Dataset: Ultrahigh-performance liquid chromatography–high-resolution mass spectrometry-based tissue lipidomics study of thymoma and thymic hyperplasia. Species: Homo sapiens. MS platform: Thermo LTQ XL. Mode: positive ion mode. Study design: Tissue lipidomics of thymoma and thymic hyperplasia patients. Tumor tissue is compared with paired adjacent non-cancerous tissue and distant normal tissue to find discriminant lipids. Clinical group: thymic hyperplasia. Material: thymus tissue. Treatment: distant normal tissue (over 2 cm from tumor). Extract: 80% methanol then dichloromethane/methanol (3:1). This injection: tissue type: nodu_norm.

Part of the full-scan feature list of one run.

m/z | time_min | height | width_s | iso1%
384.324 | 10.67 | 5.3e3 | 23 | -
612.610 | 10.67 | 3.3e3 | 13 | -
711.551 | 10.67 | 2.8e3 | 9 | -
384.336 | 10.69 | 1.3e4 | 16 | -
728.584 | 10.69 | 7.9e3 | 19 | -
728.536 | 10.69 | 6.2e3 | 18 | 52
932.501 | 10.69 | 3.7e3 | 11 | 47
129.102 | 10.69 | 3.1e3 | 9 | -
273.254 | 10.71 | 1.3e4 | 224 | -
384.370 | 10.71 | 6.5e3 | 18 | -
572.441 | 10.71 | 5.5e3 | 14 | 31
429.442 | 10.71 | 5.3e3 | 6 | -
429.373 | 10.71 | 4.1e3 | 65 | -
728.618 | 10.71 | 3.8e3 | 8 | -
663.452 | 10.71 | 3.5e3 | 44 | -
432.237 | 10.71 | 3.4e3 | 69 | -
966.233 | 10.71 | 3.0e3 | 15 | -
425.373 | 10.71 | 2.8e3 | 75 | -
710.547 | 10.71 | 2.6e3 | 14 | -
845.529 | 10.71 | 2.5e3 | 8 | -
764.605 | 10.72 | 1.4e4 | 22 | -
198.279 | 10.72 | 1.0e4 | 21 | -
611.607 | 10.72 | 7.5e3 | 13 | -
200.144 | 10.72 | 6.6e3 | 19 | -
100.075 | 10.72 | 4.3e3 | 17 | -
429.367 | 10.72 | 3.9e3 | 18 | -
816.532 | 10.72 | 2.8e3 | 11 | -
110.008 | 10.72 | 2.8e3 | 38 | -
384.317 | 10.72 | 2.7e3 | 5 | -
355.368 | 10.72 | 2.6e3 | 57 | -
761.642 | 10.74 | 1.3e4 | 15 | -
431.383 | 10.74 | 3.5e3 | 20 | -
429.396 | 10.78 | 1.5e4 | 11 | 15
385.363 | 10.78 | 3.2e3 | 19 | -
257.109 | 10.78 | 2.7e3 | 12 | -
209.096 | 10.79 | 3.2e3 | 27 | -
384.313 | 10.79 | 3.0e3 | 13 | -
735.572 | 10.79 | 2.8e3 | 27 | -
796.583 | 10.81 | 1.0e4 | 16 | -
413.381 | 10.81 | 2.7e3 | 97 | -
813.619 | 10.81 | 2.6e3 | 16 | -
152.071 | 10.81 | 2.5e3 | 7 | -
117.138 | 10.83 | 4.6e3 | 13 | -
765.608 | 10.83 | 2.7e3 | 20 | -
102.131 | 10.85 | 2.6e3 | 14 | -
198.280 | 10.86 | 8.4e3 | 11 | -
789.665 | 10.86 | 4.5e3 | 39 | -
384.323 | 10.86 | 3.5e3 | 28 | -
384.338 | 10.88 | 1.2e4 | 11 | -
338.329 | 10.88 | 5.7e3 | 9 | -
797.587 | 10.88 | 5.6e3 | 12 | -
788.650 | 10.90 | 7.2e3 | 21 | -
294.982 | 10.90 | 3.4e3 | 92 | -
762.642 | 10.90 | 2.8e3 | 14 | -
788.553 | 10.90 | 2.7e3 | 19 | -
815.646 | 10.90 | 2.6e3 | 4 | -
796.596 | 10.91 | 3.9e3 | 10 | -
338.323 | 10.91 | 3.1e3 | 11 | -
181.101 | 10.91 | 2.7e3 | 105 | -
117.146 | 10.91 | 2.6e3 | 22 | -
188.128 | 10.91 | 2.5e3 | 10 | -
592.565 | 10.93 | 1.3e4 | 16 | 43
676.678 | 10.93 | 3.4e3 | 27 | -
200.147 | 10.95 | 5.8e3 | 5 | -
810.609 | 10.95 | 4.1e3 | 9 | -
789.645 | 10.95 | 4.0e3 | 16 | -
789.656 | 10.95 | 3.8e3 | 23 | -
339.334 | 10.95 | 3.4e3 | 9 | -
409.018 | 10.95 | 3.1e3 | 20 | -
430.398 | 10.95 | 2.9e3 | 12 | -
813.674 | 10.98 | 8.0e3 | 22 | -
384.384 | 10.98 | 2.6e3 | 31 | -
338.333 | 11.00 | 5.8e3 | 23 | -
788.661 | 11.00 | 4.3e3 | 20 | -
151.035 | 11.02 | 7.3e3 | 6 | -
200.149 | 11.02 | 3.5e3 | 10 | -
384.363 | 11.05 | 7.7e3 | 24 | -
788.583 | 11.05 | 5.9e3 | 21 | 58
788.566 | 11.05 | 3.0e3 | 15 | -
767.695 | 11.07 | 4.4e3 | 10 | -
786.655 | 11.09 | 2.5e4 | 23 | 23
429.396 | 11.11 | 1.5e4 | 10 | -
429.418 | 11.11 | 1.3e4 | 22 | -
384.336 | 11.11 | 1.2e4 | 23 | -
384.326 | 11.11 | 5.4e3 | 17 | -
384.367 | 11.11 | 4.7e3 | 12 | -
429.365 | 11.11 | 3.9e3 | 20 | -
800.566 | 11.11 | 3.7e3 | 87 | -
966.217 | 11.11 | 2.7e3 | 14 | -
323.175 | 11.11 | 2.6e3 | 10 | -
788.677 | 11.11 | 2.6e3 | 18 | -
429.449 | 11.11 | 2.5e3 | 44 | -
657.484 | 11.12 | 2.8e3 | 12 | -
356.941 | 11.12 | 2.5e3 | 28 | -
198.273 | 11.14 | 8.4e3 | 21 | -
385.343 | 11.16 | 4.5e3 | 12 | -
339.334 | 11.18 | 3.3e3 | 19 | -
778.573 | 11.19 | 7.8e3 | 21 | -
338.323 | 11.19 | 4.3e3 | 12 | -
482.519 | 11.19 | 3.8e3 | 17 | -
